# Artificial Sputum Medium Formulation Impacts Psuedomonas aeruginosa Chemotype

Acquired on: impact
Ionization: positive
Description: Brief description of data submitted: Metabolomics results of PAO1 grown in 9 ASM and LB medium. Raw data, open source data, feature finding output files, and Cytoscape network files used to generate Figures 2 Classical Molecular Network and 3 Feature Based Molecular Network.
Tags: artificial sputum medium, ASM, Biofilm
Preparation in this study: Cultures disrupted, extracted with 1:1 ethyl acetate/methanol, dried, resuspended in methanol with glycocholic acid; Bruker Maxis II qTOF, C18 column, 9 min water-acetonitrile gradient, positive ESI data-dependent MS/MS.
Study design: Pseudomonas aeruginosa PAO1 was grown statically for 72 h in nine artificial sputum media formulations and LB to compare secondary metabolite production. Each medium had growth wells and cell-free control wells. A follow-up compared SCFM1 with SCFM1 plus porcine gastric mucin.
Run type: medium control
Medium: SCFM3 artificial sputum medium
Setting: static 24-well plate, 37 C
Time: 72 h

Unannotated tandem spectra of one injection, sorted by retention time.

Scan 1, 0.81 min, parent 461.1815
mz	int
117.0546	99
136.0615	999
137.0622	62
144.0513	41
181.0720	44
210.0819	113
221.0124	41
252.1083	273
253.1174	31

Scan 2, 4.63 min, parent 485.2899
mz	int
158.0810	243
209.1322	166
213.1662	150
227.1419	206
319.2430	205
337.2515	517
338.2564	195
412.2838	999
413.2861	289
430.2959	228

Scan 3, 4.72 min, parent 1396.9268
mz	int
412.2851	302
413.2882	69
430.2956	477
431.2987	124
448.3059	354
449.3086	91
466.3162	999
467.3195	249
931.6230	307
932.6268	178

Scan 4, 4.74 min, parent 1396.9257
mz	int
412.2846	320
413.2884	86
430.2952	515
431.2987	134
448.3059	387
449.3089	105
466.3165	999
467.3194	283
931.6251	299
932.6282	179

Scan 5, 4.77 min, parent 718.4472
mz	int
337.2535	229
412.2897	707
413.2876	225
414.2944	82
430.3007	83
431.2963	111
476.7862	124
488.2986	219
504.2650	999
505.2668	173

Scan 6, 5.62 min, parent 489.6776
mz	int
268.0966	277
280.0631	79
305.0799	136
314.0858	188
319.0958	435
328.1004	241
333.1113	999
334.1148	178
342.1169	655
489.6789	132

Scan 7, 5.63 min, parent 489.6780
mz	int
268.0965	249
305.0806	147
314.0869	132
319.0969	340
328.1021	298
333.1119	999
334.1162	93
342.1172	765
343.1206	72
489.6797	155

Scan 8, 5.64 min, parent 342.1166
mz	int
160.9896	115
186.2226	85
268.0965	999
269.1002	280
284.0896	87
298.0717	102
314.0881	128
324.0494	86
330.0319	101
340.3580	104

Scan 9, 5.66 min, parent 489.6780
mz	int
268.0963	317
305.0804	151
314.0863	123
319.0957	352
328.1010	329
333.1111	999
334.1144	130
342.1169	694
343.1212	70
489.6788	159

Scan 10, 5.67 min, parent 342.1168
mz	int
99.0486	51
157.0916	59
186.2185	92
212.1057	83
240.1018	50
268.0971	999
269.0970	109
296.0381	53
305.0790	61
340.3589	139

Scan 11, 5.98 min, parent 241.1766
mz	int
98.9756	999
99.9803	36
116.9855	47
140.0016	110
158.0123	37
158.9964	121
177.0059	32

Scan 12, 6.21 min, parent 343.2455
mz	int
104.9935	123
121.1079	60
165.0531	51
167.1025	67
186.2234	62
225.0742	72
231.1890	53
240.2309	150
288.0682	61
343.2444	999

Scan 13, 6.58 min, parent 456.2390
mz	int
71.0744	56
157.0878	45
196.9539	45
211.0989	89
392.1858	920
393.1884	253
394.1887	54
410.1969	999
411.1999	376
412.2078	70

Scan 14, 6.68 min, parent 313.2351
mz	int
104.1082	77
125.0986	79
208.9765	84
210.0795	120
240.0997	72
246.0428	103
267.2377	79
268.0696	76
268.0972	222
313.2337	999

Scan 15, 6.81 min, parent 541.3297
mz	int
86.0977	65
104.1073	456
105.1114	56
146.9809	194
184.0738	55
339.2892	112
485.2630	999
486.2674	114
504.3438	65
541.3303	63

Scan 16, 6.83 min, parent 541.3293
mz	int
86.0969	49
104.1081	405
109.1046	40
146.9812	315
184.0743	86
339.2908	113
441.2443	35
475.2159	40
485.2629	999
486.2676	147

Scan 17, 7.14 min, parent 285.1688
mz	int
58.9659	126
118.9984	159
119.9976	109
121.0131	999
122.0142	126
123.0172	92
130.0922	95
137.0085	333
139.0053	119
203.0908	102

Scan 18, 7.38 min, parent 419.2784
mz	int
104.9937	76
107.0866	64
137.0952	60
141.0908	56
210.0783	197
266.0351	56
293.1397	75
321.1437	84
353.1789	56
419.2757	999

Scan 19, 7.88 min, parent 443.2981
mz	int
147.1151	39
164.0213	36
188.0685	38
197.0708	47
199.0540	35
293.2859	61
311.2863	35
314.7125	37
321.2086	108
443.2982	999

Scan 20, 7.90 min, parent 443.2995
mz	int
83.0868	44
164.0193	48
165.0615	57
168.0797	47
185.0800	44
222.9674	46
339.2270	70
396.2400	43
441.1374	51
443.2985	999

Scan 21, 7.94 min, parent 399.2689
mz	int
109.0999	39
118.0835	37
124.0782	39
157.0997	45
246.2276	55
258.9575	39
311.2966	80
362.7638	39
371.2873	42
399.2716	999

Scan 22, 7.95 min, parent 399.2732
mz	int
139.0026	52
184.0755	119
185.0605	57
210.0824	60
242.9995	69
283.2611	111
297.2253	55
311.2873	53
357.1523	72
399.2722	999

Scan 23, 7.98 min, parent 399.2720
mz	int
181.1237	67
189.0176	77
199.1586	70
200.9822	67
210.1507	53
245.1120	62
267.1194	66
357.1454	57
365.2536	57
399.2704	999

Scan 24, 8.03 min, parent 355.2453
mz	int
83.0856	56
111.1166	51
112.0749	54
119.0859	50
131.0835	57
177.0263	52
210.0777	83
265.2778	52
339.3118	50
355.2463	999

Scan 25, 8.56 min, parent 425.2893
mz	int
109.0998	57
137.0583	55
143.0929	93
149.0270	98
151.1099	56
235.1297	57
370.0411	55
377.2958	93
377.3299	58
425.2871	999

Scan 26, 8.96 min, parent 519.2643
mz	int
93.0721	52
165.0534	66
210.0772	53
232.0649	107
238.1132	54
251.0419	86
301.2124	53
373.1244	55
383.2074	79
519.2617	999

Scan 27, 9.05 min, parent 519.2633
mz	int
118.0863	56
123.0411	56
125.0922	36
184.0765	31
327.2328	32
344.1189	34
349.1487	36
365.1844	34
517.3707	66
519.2618	999

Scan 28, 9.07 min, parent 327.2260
mz	int
93.0690	125
98.0983	136
137.0566	133
177.0911	117
186.2223	441
197.0775	117
210.0761	180
268.2606	117
293.2457	136
327.2303	999

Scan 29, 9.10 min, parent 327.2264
mz	int
98.9830	184
116.0795	230
121.0625	146
123.0417	161
169.0495	144
175.0149	258
185.2123	155
186.2235	520
210.0793	227
327.2245	999

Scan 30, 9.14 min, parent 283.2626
mz	int
72.0823	548
81.0693	999
83.0866	913
102.0971	687
109.1012	559
142.0517	719
152.0535	612
159.1185	505
195.0580	612
240.2663	644

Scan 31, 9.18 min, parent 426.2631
mz	int
95.0876	52
111.0468	46
211.0978	115
212.0741	46
241.2348	46
247.1295	69
312.1255	95
380.2203	999
381.1895	50
381.2267	248

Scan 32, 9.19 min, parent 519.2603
mz	int
95.0859	54
184.0757	38
227.1283	77
232.0604	44
245.1117	35
254.1208	44
433.2906	61
480.2682	56
517.3925	61
519.2609	999

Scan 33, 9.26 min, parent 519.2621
mz	int
110.1034	22
159.0644	52
184.0679	22
254.1189	50
259.1315	21
381.2046	24
381.3012	46
463.3186	22
517.4274	31
519.2611	999

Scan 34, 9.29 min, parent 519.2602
mz	int
159.0635	74
160.0702	32
184.0724	57
210.0801	45
232.0602	30
381.2994	121
463.3024	82
479.2705	44
517.3683	42
519.2598	999

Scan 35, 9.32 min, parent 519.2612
mz	int
95.0853	30
123.0429	25
125.8396	20
151.0132	22
251.0461	36
260.1689	19
363.1744	25
463.3012	25
479.2674	50
519.2617	999

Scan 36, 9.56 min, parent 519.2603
mz	int
159.0681	17
165.0894	21
210.0745	25
282.2828	21
308.1165	18
347.1731	17
363.1767	17
364.1773	25
517.4412	20
519.2604	999

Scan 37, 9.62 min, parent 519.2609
mz	int
84.0800	14
184.0730	16
232.0602	23
265.2624	12
307.1089	16
417.3378	14
419.2365	13
517.3503	20
517.3817	16
519.2607	999

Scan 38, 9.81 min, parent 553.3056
mz	int
236.1279	42
264.2712	44
363.1710	97
419.2343	25
511.3000	24
550.6286	80
551.3511	37
551.3906	95
551.6318	467
553.3058	999

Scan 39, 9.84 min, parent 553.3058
mz	int
264.2743	94
307.1067	64
363.1758	142
413.2665	166
420.2391	86
510.2950	49
512.3085	49
550.6411	96
551.6337	726
553.3065	999

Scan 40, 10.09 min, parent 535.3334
mz	int
251.0462	138
282.2793	91
307.1092	389
308.1119	122
363.1713	999
364.1758	229
419.2344	340
441.2162	88
497.2794	701
498.2833	150

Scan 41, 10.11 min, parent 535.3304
mz	int
251.0460	138
307.1084	499
308.1119	104
363.1713	999
364.1748	196
419.2328	285
420.2373	78
441.2162	69
497.2781	620
498.2836	74

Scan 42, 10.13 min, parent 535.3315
mz	int
251.0467	258
282.2777	74
307.1089	560
308.1149	116
363.1712	999
364.1754	228
419.2353	429
420.2397	152
475.2993	97
497.2793	684

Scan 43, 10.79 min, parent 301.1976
mz	int
95.0876	59
117.0658	85
135.1154	55
199.1029	56
241.2330	56
245.1292	82
255.1581	105
256.2283	59
272.1476	72
301.1991	999

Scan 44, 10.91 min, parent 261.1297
mz	int
109.1013	131
127.0379	138
146.0609	151
162.0532	134
175.0620	999
176.0687	252
189.0715	141
190.0903	134
201.1538	151
261.1278	773

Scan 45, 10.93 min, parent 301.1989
mz	int
117.0689	94
137.0932	56
299.2190	91
301.1990	999

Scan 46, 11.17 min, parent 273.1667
mz	int
137.0992	79
144.9920	66
186.2211	54
216.1331	52
227.1790	91
232.0595	186
245.1738	61
273.1668	999

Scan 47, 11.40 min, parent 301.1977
mz	int
97.0628	56
159.1173	195
211.1257	61
240.2241	57
299.2526	66
301.1971	999

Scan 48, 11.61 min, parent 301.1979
mz	int
100.0745	54
139.0730	53
215.1229	47
227.0933	43
241.1234	41
241.2405	86
255.1613	53
257.1136	46
284.2972	44
301.1968	999

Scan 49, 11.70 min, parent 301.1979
mz	int
117.0670	38
131.0864	51
146.9372	38
212.2382	47
227.1445	46
231.0837	42
299.2165	53
301.1975	999

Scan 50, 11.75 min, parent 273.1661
mz	int
129.0543	51
232.0608	183
256.1768	57
273.1658	999

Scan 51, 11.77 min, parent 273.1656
mz	int
126.0564	66
144.9952	152
150.0992	64
172.1022	56
217.1078	58
232.0598	337
273.1647	999

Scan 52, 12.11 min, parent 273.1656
mz	int
144.9916	129
232.0607	178
273.1653	999

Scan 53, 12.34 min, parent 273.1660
mz	int
100.0728	58
102.0908	89
156.0633	54
175.0666	55
199.0868	54
230.1375	53
232.0587	332
273.1649	999

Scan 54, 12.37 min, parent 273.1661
mz	int
96.0895	53
132.0746	82
144.9917	56
174.1324	52
200.1055	76
230.1340	77
232.0602	164
273.1660	999

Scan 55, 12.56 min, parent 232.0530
mz	int
100.0728	53
106.0624	29
131.0034	32
144.9889	337
145.9886	25
147.0743	29
149.0221	40
190.0864	31
230.0325	33
232.0533	999

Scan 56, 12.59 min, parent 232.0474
mz	int
100.0694	41
120.0722	39
128.1016	116
132.0745	36
144.9845	268
145.9881	49
162.9978	35
174.0275	35
215.1161	44
232.0482	999

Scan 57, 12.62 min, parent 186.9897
mz	int
104.0462	54
104.9897	999
112.1084	59
130.1557	125
171.1065	60

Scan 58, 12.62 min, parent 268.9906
mz	int
104.9900	999
136.0582	101
186.9908	104

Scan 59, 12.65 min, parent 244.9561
mz	int
80.9498	999
82.9451	97
104.9950	646
148.0867	56
158.1554	54
159.0733	57
162.0500	133
184.1726	62
186.1243	54
209.0725	56

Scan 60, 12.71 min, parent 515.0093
mz	int
104.9928	530
186.9950	999
187.9983	41
268.9984	430
270.0020	34
